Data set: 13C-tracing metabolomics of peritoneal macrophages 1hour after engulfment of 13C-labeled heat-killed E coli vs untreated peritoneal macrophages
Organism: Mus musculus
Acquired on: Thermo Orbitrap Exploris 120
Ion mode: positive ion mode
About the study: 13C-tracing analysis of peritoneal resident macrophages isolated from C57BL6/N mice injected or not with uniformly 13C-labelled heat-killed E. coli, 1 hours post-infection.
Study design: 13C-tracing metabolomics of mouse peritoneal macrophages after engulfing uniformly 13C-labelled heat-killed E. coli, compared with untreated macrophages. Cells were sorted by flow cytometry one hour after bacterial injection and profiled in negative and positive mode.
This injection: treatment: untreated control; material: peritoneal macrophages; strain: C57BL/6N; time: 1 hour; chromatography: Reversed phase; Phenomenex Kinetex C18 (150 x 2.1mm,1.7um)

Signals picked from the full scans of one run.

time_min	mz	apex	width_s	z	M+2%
2.15	771.609	1.3e5	15	-	-
2.15	732.589	1.2e5	16	-	-
2.15	604.289	1.1e5	5	-	-
2.15	201.127	9.2e4	1	-	-
2.15	837.620	8.8e4	12	-	-
2.15	750.012	7.0e4	2	-	-
2.15	810.602	1.1e6	17	1	-
2.15	422.256	1.0e6	2	2	-
2.15	821.524	8.6e5	2	1	-
2.15	391.305	7.3e5	2	1	-
2.15	585.870	5.6e5	2	2	-
2.15	755.540	5.3e5	19	-	-
2.15	128.118	5.1e5	3	-	-
2.15	87.092	4.6e5	1	-	-
2.15	583.393	4.6e5	2	2	-
2.15	111.092	4.4e5	4	-	-
2.15	355.284	3.7e5	2	-	-
2.15	774.601	3.6e5	18	-	-
2.15	588.348	3.5e5	1	2	-
2.15	834.602	3.5e5	15	-	-
2.15	84.286	2.5e5	18	-	-
2.15	459.329	2.2e5	5	-	-
2.15	163.098	1.9e5	4	-	-
2.15	183.174	1.8e5	7	-	-
2.15	745.592	1.5e5	13	-	-
2.15	742.574	1.3e5	13	-	-
2.15	721.558	1.3e5	12	-	-
2.15	99.092	1.3e5	5	-	-
2.15	459.280	1.2e5	2	-	-
2.15	503.356	1.0e5	5	-	-
2.15	498.400	9.9e4	2	-	-
2.15	87.512	7.8e4	16	-	-
2.16	750.544	1.4e6	23	1	24
2.16	744.555	1.1e6	26	-	-
2.16	816.568	1.1e6	2	1	16
2.16	563.857	7.4e5	2	2	-
2.16	417.301	6.4e5	2	2	-
2.16	561.380	4.8e5	1	2	-
2.16	250.119	2.9e5	1	-	-
2.16	566.335	2.6e5	2	2	-
